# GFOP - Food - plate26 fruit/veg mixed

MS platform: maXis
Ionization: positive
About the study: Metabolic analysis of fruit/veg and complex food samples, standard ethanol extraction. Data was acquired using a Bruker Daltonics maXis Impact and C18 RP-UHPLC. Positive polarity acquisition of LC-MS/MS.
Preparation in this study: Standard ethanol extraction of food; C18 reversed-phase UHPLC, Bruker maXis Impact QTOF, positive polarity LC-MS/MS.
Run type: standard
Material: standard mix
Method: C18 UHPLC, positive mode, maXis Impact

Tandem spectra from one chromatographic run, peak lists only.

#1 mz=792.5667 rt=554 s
strong (>30%): 184.0732 605.5505 606.5544
medium (5-30%): 185.0758 352.2846 607.5593
weak (<5%): 109.0997 123.1174 146.9818 186.0769 247.2416 265.2534 267.2666 339.2906 341.3048 354.2999 604.5331 608.5552

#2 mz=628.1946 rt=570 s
strong (>30%): 223.0649 299.0605 355.0693
medium (5-30%): 149.0449 224.0628 225.0428 266.9997 281.0518 285.0102 286.0083 297.0809 300.0643 341.0198 356.0714 357.0648 359.0295 371.1017 429.0907

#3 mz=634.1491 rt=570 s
strong (>30%): 634.1504
medium (5-30%): 223.0632 225.0622 357.0700 358.0699
weak (<5%): 225.0417 227.0400 286.0094 287.0091 299.0688 300.0687 301.0712 355.0703 356.0713 359.0646 360.0312 374.1016 432.0851

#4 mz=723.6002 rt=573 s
strong (>30%): 723.6002
medium (5-30%): 184.0732
weak (<5%): 185.0772 549.4892 550.4894

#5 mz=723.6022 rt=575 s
strong (>30%): 723.6013
weak (<5%): 184.0731 549.4879 550.4929

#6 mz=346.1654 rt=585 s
strong (>30%): 167.9936
medium (5-30%): 81.0702 109.1017 123.1158 168.9948 208.0249 234.0398 346.1652
weak (<5%): 83.0853 136.0239 137.1299 166.9866 169.9885 210.0235

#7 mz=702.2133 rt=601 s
strong (>30%): 223.0636 299.0619 355.0691 359.0292
medium (5-30%): 184.0747 224.0636 225.0434 281.0515 285.0080 300.0610 339.2877 341.0179 356.0712 357.0686 360.0291 371.0993 429.0903 445.1213

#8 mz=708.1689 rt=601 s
strong (>30%): 708.1697
medium (5-30%): 184.0724 225.0587 287.0054 355.0686 357.0690 358.0709 361.0239 372.1020 565.5557
weak (<5%): 185.0761 224.0660 226.0452 286.0089 300.0604 301.0619 356.0698 371.1036

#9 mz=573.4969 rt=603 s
strong (>30%): 573.4949
weak (<5%): 572.0344

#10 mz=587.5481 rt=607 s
strong (>30%): 587.5488

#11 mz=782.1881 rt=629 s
strong (>30%): 184.0733
medium (5-30%): 782.1886
weak (<5%): 125.0006 146.9830 165.0896 166.0963 185.0753 355.0704 357.0664 391.3210 599.5084 600.5067 723.4880 724.4988

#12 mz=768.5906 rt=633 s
strong (>30%): 184.0734
medium (5-30%): 146.9803 563.5367 709.5127 768.5889
weak (<5%): 86.0964 104.1063 164.0122 185.0743 195.0041 279.2704 585.5232 627.5377 707.5013 708.4923 710.5259 765.4751 766.5875
